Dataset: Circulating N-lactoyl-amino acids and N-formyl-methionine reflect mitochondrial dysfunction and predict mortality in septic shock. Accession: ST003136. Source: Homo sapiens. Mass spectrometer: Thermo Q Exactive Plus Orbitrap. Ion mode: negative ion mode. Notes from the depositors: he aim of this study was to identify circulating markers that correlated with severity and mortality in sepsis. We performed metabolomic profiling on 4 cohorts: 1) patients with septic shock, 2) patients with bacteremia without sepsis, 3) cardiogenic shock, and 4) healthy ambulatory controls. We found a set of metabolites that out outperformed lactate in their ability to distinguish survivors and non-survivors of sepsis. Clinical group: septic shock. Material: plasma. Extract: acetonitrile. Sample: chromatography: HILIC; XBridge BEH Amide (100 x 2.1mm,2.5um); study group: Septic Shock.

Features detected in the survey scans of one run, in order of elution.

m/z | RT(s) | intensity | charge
360.016 | 156 | 2.1e5 | -
265.108 | 156 | 1.9e5 | -
258.098 | 156 | 1.9e5 | -
493.281 | 156 | 1.9e5 | -
377.042 | 156 | 1.8e5 | -
179.038 | 156 | 1.8e5 | -
172.098 | 156 | 1.8e5 | -
283.166 | 156 | 1.7e5 | -
163.018 | 156 | 1.6e5 | -
293.012 | 156 | 1.6e5 | -
323.019 | 156 | 1.6e5 | -
138.020 | 156 | 1.6e5 | -
289.618 | 156 | 1.6e5 | -
305.160 | 156 | 1.6e5 | -
582.140 | 156 | 1.5e5 | -
265.018 | 156 | 1.5e5 | -
270.977 | 156 | 1.4e5 | -
409.113 | 156 | 1.4e5 | -
148.008 | 156 | 1.4e5 | -
96.978 | 156 | 1.3e5 | -
116.051 | 156 | 1.2e5 | -
179.035 | 156 | 1.2e5 | -
183.061 | 156 | 1.1e5 | -
74.010 | 156 | 1.1e5 | -
263.150 | 156 | 1.1e5 | -
141.019 | 156 | 1.1e5 | -
190.051 | 156 | 1.1e5 | -
200.047 | 156 | 1.0e5 | -
161.082 | 156 | 1.0e5 | -
499.292 | 156 | 1.0e5 | -
74.025 | 156 | 9.9e4 | -
229.144 | 156 | 9.4e4 | -
176.035 | 156 | 9.2e4 | -
164.035 | 156 | 8.8e4 | -
315.074 | 156 | 8.6e4 | -
123.045 | 156 | 7.6e4 | -
118.059 | 157 | 7.4e5 | -
327.096 | 157 | 5.0e5 | -
100.988 | 157 | 4.4e5 | -
177.040 | 157 | 4.2e5 | -
341.081 | 157 | 3.3e5 | -
180.034 | 157 | 2.8e5 | -
86.025 | 157 | 2.7e5 | -
159.066 | 157 | 2.2e5 | -
208.061 | 157 | 2.1e5 | -
118.041 | 157 | 2.1e5 | -
283.192 | 157 | 2.0e5 | -
93.010 | 157 | 2.0e5 | -
189.113 | 157 | 1.9e5 | -
265.145 | 157 | 1.6e5 | -
469.172 | 157 | 1.6e5 | -
169.061 | 157 | 1.5e5 | -
405.084 | 157 | 1.3e5 | -
108.022 | 157 | 1.3e5 | -
253.108 | 157 | 1.3e5 | -
195.114 | 157 | 1.2e5 | -
171.066 | 157 | 1.1e5 | -
185.060 | 157 | 9.9e4 | -
161.056 | 157 | 9.7e4 | -
163.043 | 157 | 9.3e4 | -
672.984 | 157 | 8.7e4 | -
154.051 | 157 | 7.6e4 | -
186.077 | 157 | 6.5e4 | -
399.166 | 159 | 5.8e5 | 1
137.036 | 159 | 4.1e5 | -
246.091 | 159 | 3.9e5 | -
295.061 | 159 | 3.8e5 | -
131.035 | 159 | 3.5e5 | -
423.141 | 159 | 3.0e5 | -
357.002 | 159 | 2.5e5 | -
377.197 | 159 | 2.0e5 | -
87.000 | 159 | 1.8e5 | -
465.249 | 159 | 1.8e5 | -
232.976 | 159 | 1.7e5 | -
157.051 | 159 | 1.4e5 | -
112.004 | 159 | 1.4e5 | -
341.033 | 159 | 1.4e5 | -
367.103 | 159 | 1.4e5 | -
216.034 | 159 | 1.4e5 | -
167.035 | 159 | 1.3e5 | -
87.018 | 159 | 1.3e5 | -
329.000 | 159 | 1.2e5 | -
349.669 | 159 | 1.1e5 | -
302.089 | 159 | 1.1e5 | -
200.987 | 159 | 1.0e5 | -
105.019 | 159 | 9.1e4 | -
164.002 | 159 | 8.9e4 | -
202.036 | 159 | 8.4e4 | -
491.194 | 160 | 7.8e5 | 1
437.120 | 160 | 6.9e5 | 1
267.076 | 160 | 6.3e5 | -
87.012 | 160 | 5.2e5 | -
165.078 | 160 | 3.1e5 | -
513.176 | 160 | 2.7e5 | 1
92.023 | 160 | 2.7e5 | -
117.051 | 160 | 2.7e5 | -
292.288 | 160 | 2.6e5 | -
297.808 | 160 | 2.4e5 | -
203.083 | 160 | 2.3e5 | -
449.310 | 160 | 2.0e5 | -
